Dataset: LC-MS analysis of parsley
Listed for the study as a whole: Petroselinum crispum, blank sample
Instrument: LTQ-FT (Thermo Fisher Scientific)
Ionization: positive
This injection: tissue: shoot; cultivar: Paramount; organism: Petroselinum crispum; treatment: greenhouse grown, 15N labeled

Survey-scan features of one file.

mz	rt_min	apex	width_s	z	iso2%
650.042	102.58	5.1e4	12	-	-
736.711	102.58	3.9e4	15	-	-
1105.037	102.58	3.4e4	17	-	-
598.258	102.58	3.0e4	14	-	-
659.381	102.58	2.8e4	9	1	-
581.632	102.58	2.5e4	18	-	-
1004.584	102.58	2.3e4	17	-	-
573.889	102.58	2.2e4	14	-	-
629.370	102.61	1.1e5	11	1	10
487.276	102.61	1.0e5	11	1	-
617.370	102.61	8.5e4	11	-	-
632.407	102.61	6.1e4	12	1	-
613.910	102.61	5.6e4	7	-	-
480.457	102.61	5.0e4	9	-	-
986.599	102.61	4.5e4	19	-	-
690.646	102.61	4.4e4	27	-	-
397.226	102.61	4.2e4	12	-	-
115.271	102.61	4.0e4	11	-	-
597.288	102.61	4.0e4	14	1	-
552.522	102.61	3.8e4	7	-	-
409.280	102.61	3.2e4	7	-	-
601.266	102.61	3.2e4	11	-	-
584.294	102.61	3.0e4	14	1	-
502.294	102.61	2.7e4	7	-	-
381.052	102.61	2.7e4	33	-	-
356.469	102.61	2.2e4	13	-	-
581.282	102.64	9.5e4	14	3	-
581.267	102.64	6.4e4	14	3	-
597.239	102.64	6.1e4	17	1	18
613.925	102.64	4.7e4	15	-	-
590.343	102.64	4.3e4	14	-	-
470.263	102.64	4.3e4	12	-	-
552.532	102.64	3.5e4	32	-	-
576.302	102.64	3.2e4	9	1	-
576.296	102.64	2.7e4	14	1	-
590.325	102.64	2.6e4	14	-	-
526.199	102.64	2.4e4	19	-	-
442.029	102.64	2.3e4	14	-	-
480.445	102.64	2.2e4	11	-	-
1227.812	102.64	2.2e4	13	-	-
526.222	102.67	5.6e4	29	-	-
650.034	102.67	5.4e4	30	-	-
592.362	102.67	4.7e4	12	1	-
690.661	102.67	4.3e4	25	-	-
1381.279	102.67	4.1e4	20	-	-
736.702	102.67	3.8e4	21	-	-
480.464	102.67	3.7e4	30	-	-
1007.528	102.67	3.7e4	15	-	-
850.037	102.67	2.7e4	32	-	-
502.301	102.67	2.4e4	18	-	-
789.323	102.67	2.4e4	8	-	-
611.245	102.70	6.0e4	12	1	-
987.600	102.70	2.3e4	19	-	-
728.497	102.73	8.0e4	11	1	-
680.482	102.73	5.1e4	8	1	-
352.321	102.73	2.7e4	8	-	-
532.282	102.73	2.6e4	24	-	-
866.546	102.75	5.3e4	10	-	-
822.540	102.75	2.3e4	19	1	-
526.205	102.80	4.9e4	27	-	-
538.263	102.80	4.5e4	8	-	-
963.501	102.83	6.4e4	13	1	-
537.286	102.83	3.9e4	7	-	-
532.335	102.83	3.6e4	12	1	31
106.465	102.83	3.2e4	7	-	-
553.257	102.83	2.9e4	7	-	-
532.345	102.83	2.5e4	14	1	-
573.343	102.86	1.0e5	12	1	7
443.250	102.86	9.3e4	11	-	-
942.571	102.86	8.8e4	17	1	15
480.451	102.86	3.8e4	21	-	-
736.685	102.86	3.7e4	16	-	-
613.918	102.86	3.7e4	24	-	-
850.021	102.86	2.6e4	13	-	-
425.231	102.86	2.6e4	9	-	-
789.307	102.86	2.5e4	27	-	-
532.342	102.86	2.4e4	16	-	-
537.259	102.89	1.2e5	17	-	-
585.343	102.89	1.1e5	11	1	-
588.379	102.89	9.6e4	14	1	13
526.211	102.89	4.9e4	14	-	-
537.245	102.89	4.8e4	15	1	-
553.217	102.89	4.6e4	14	1	14
613.907	102.89	4.4e4	17	-	-
615.354	102.89	4.0e4	12	-	-
526.227	102.89	3.7e4	21	-	-
581.618	102.89	3.5e4	14	-	-
426.238	102.89	3.1e4	12	1	-
552.522	102.89	3.0e4	11	-	-
535.311	102.92	7.4e4	14	1	-
533.330	102.92	6.6e4	12	1	-
546.318	102.92	5.4e4	15	-	-
556.247	102.92	5.3e4	7	1	-
581.623	102.92	5.2e4	13	-	-
526.231	102.92	4.7e4	11	-	-
650.045	102.92	4.5e4	12	-	-
613.935	102.92	4.3e4	12	-	-
1381.300	102.92	3.7e4	12	-	-
552.540	102.92	3.4e4	13	-	-
547.324	102.92	3.4e4	11	-	-
546.303	102.92	3.4e4	14	-	-
736.716	102.92	3.2e4	12	-	-
480.474	102.92	3.1e4	12	-	-
480.467	102.92	3.0e4	11	-	-
106.465	102.92	3.0e4	7	-	-
560.334	102.92	2.6e4	14	-	-
850.052	102.92	2.2e4	9	-	-
548.329	102.95	1.1e5	17	-	-
555.254	102.95	3.1e4	12	-	-
522.359	103.04	7.9e4	9	-	-
1003.610	103.04	7.8e4	9	1	-
473.306	103.04	6.3e4	10	1	-
536.375	103.04	3.7e4	9	1	-
397.238	103.04	2.4e4	9	-	-
649.995	103.07	3.2e4	10	-	-
532.290	103.07	2.4e4	6	-	-
919.473	103.09	7.1e4	17	1	19
581.578	103.09	3.6e4	10	-	-
526.191	103.09	3.0e4	12	-	-
612.182	103.09	2.3e4	10	-	-
382.212	103.12	2.3e4	12	-	-
503.304	103.15	8.9e4	14	-	-
517.325	103.15	8.0e4	8	-	-
309.173	103.15	2.6e4	14	-	-
567.254	103.15	2.4e4	5	-	-
502.283	103.15	2.3e4	19	-	-
488.267	103.18	8.8e4	12	1	30
399.224	103.18	8.7e4	11	1	-
581.589	103.18	4.5e4	21	-	-
650.006	103.18	4.2e4	19	-	-
489.267	103.18	4.0e4	12	-	-
494.240	103.18	3.6e4	12	-	-
489.299	103.18	3.6e4	9	1	39
613.897	103.18	3.4e4	19	-	-
480.445	103.18	3.1e4	15	-	-
736.672	103.18	2.9e4	14	-	-
690.632	103.18	2.9e4	10	-	-
552.508	103.18	2.7e4	16	-	-
510.217	103.21	1.1e5	14	-	-
544.353	103.21	9.0e4	14	1	9
493.235	103.21	6.1e4	14	-	-
491.285	103.21	5.9e4	12	1	14
541.317	103.21	4.7e4	12	1	-
526.198	103.21	3.7e4	18	-	-
559.330	103.21	3.6e4	12	-	-
555.332	103.21	3.4e4	12	1	-
509.195	103.21	3.0e4	12	-	-
597.272	103.24	6.7e4	13	1	15
529.317	103.24	5.4e4	12	1	-
581.298	103.24	3.3e4	15	-	-
492.285	103.24	2.6e4	16	-	-
516.309	103.24	2.5e4	14	-	-
875.446	103.27	6.2e4	13	1	30
517.319	103.27	4.7e4	16	-	-
650.031	103.27	4.1e4	11	-	-
613.918	103.27	3.8e4	7	-	-
736.700	103.27	3.1e4	37	-	-
480.461	103.27	3.0e4	7	-	-
552.528	103.27	2.6e4	14	-	-
567.255	103.30	5.6e4	18	1	-
526.222	103.30	4.5e4	13	-	-
581.613	103.30	4.5e4	13	-	-
485.269	103.30	2.6e4	11	-	-
616.415	103.36	5.3e4	11	-	-
513.298	103.36	3.0e4	11	1	-
581.596	103.39	3.2e4	17	-	-
650.018	103.42	3.1e4	21	-	-
480.452	103.42	2.2e4	19	-	-
613.896	103.46	2.7e4	15	-	-
1381.242	103.46	2.4e4	37	-	-
480.444	103.46	2.2e4	9	-	-
655.378	103.49	8.7e4	17	1	10
205.195	103.49	2.7e4	7	-	-
528.321	103.55	1.1e5	14	1	14
514.306	103.55	7.1e4	14	-	-
337.186	103.55	4.7e4	8	-	-
500.327	103.55	3.0e4	10	-	-
831.420	103.55	3.0e4	16	1	-
466.192	103.55	3.0e4	10	-	-
450.218	103.55	2.5e4	14	1	-
444.271	103.55	2.3e4	14	-	-
472.295	103.58	9.9e4	14	1	7
581.613	103.58	4.1e4	12	-	-
526.224	103.58	4.0e4	14	-	-
537.272	103.58	3.3e4	14	-	-
613.926	103.58	3.3e4	12	-	-
600.381	103.58	3.0e4	29	-	-
480.466	103.58	2.9e4	12	-	-
552.535	103.58	2.4e4	10	-	-
1105.030	103.58	2.3e4	34	-	-
553.246	103.61	3.3e4	17	-	-
650.039	103.65	2.6e4	14	-	-
601.431	103.75	4.0e4	15	-	-
526.217	103.75	3.8e4	22	-	-
631.115	103.75	3.7e4	46	1	-
736.686	103.75	2.8e4	33	-	-
552.527	103.75	2.3e4	41	-	-
780.527	103.75	2.2e4	10	-	-
746.523	103.79	4.4e4	24	1	-
526.194	103.82	2.3e4	14	-	-
602.430	103.94	8.6e4	17	1	-
649.412	103.94	3.2e4	40	1	-
633.417	103.94	3.2e4	53	-	-
1218.875	103.94	2.5e4	11	2	-
565.405	103.98	1.1e5	17	1	-
661.412	103.98	4.6e4	21	1	-
489.294	103.98	2.5e4	8	-	-
480.460	104.04	2.3e4	28	-	-
645.417	104.07	3.0e4	44	-	-
400.237	104.07	2.6e4	12	-	-
722.437	104.11	9.5e4	14	1	-
526.241	104.11	2.2e4	14	-	-
613.940	104.18	2.2e4	21	-	-
650.053	104.21	2.8e4	17	-	-
808.559	104.21	2.7e4	19	1	-
459.326	104.28	4.4e4	13	1	-
581.617	104.28	3.3e4	37	-	-
650.041	104.28	3.0e4	56	-	-
947.516	104.32	4.3e4	25	1	16
931.542	104.32	4.0e4	25	1	14
480.471	104.35	2.2e4	56	-	-
585.452	104.35	2.2e4	18	1	-
678.411	104.39	4.4e4	16	1	-
393.243	104.42	5.1e4	14	1	-
581.605	104.42	3.2e4	27	-	-
650.026	104.42	2.7e4	21	-	-
487.321	104.45	1.1e5	12	1	5
1047.616	104.45	9.8e4	12	1	28
411.254	104.45	7.4e4	14	1	-
563.386	104.45	5.2e4	19	1	-
522.359	104.45	5.1e4	14	1	-
606.417	104.45	3.3e4	14	1	-
527.302	104.45	3.3e4	19	1	-
526.215	104.48	3.1e4	8	-	-
613.914	104.48	2.4e4	12	-	-
592.401	104.48	2.3e4	16	1	-
565.405	104.59	3.2e4	17	1	-
584.418	104.62	4.5e4	19	1	-
601.429	104.66	2.6e4	15	1	-
581.624	104.73	2.7e4	21	-	-
650.050	104.73	2.5e4	21	-	-
634.384	104.73	2.4e4	15	1	-
613.930	104.73	2.4e4	30	-	-
806.543	104.87	3.8e4	17	1	-
282.279	104.87	2.6e4	13	-	-
728.524	104.94	3.9e4	25	-	-
526.228	104.94	2.9e4	54	-	-
354.318	105.14	2.3e4	10	-	-
418.077	105.17	4.2e4	10	-	-
416.061	105.17	2.9e4	8	-	-
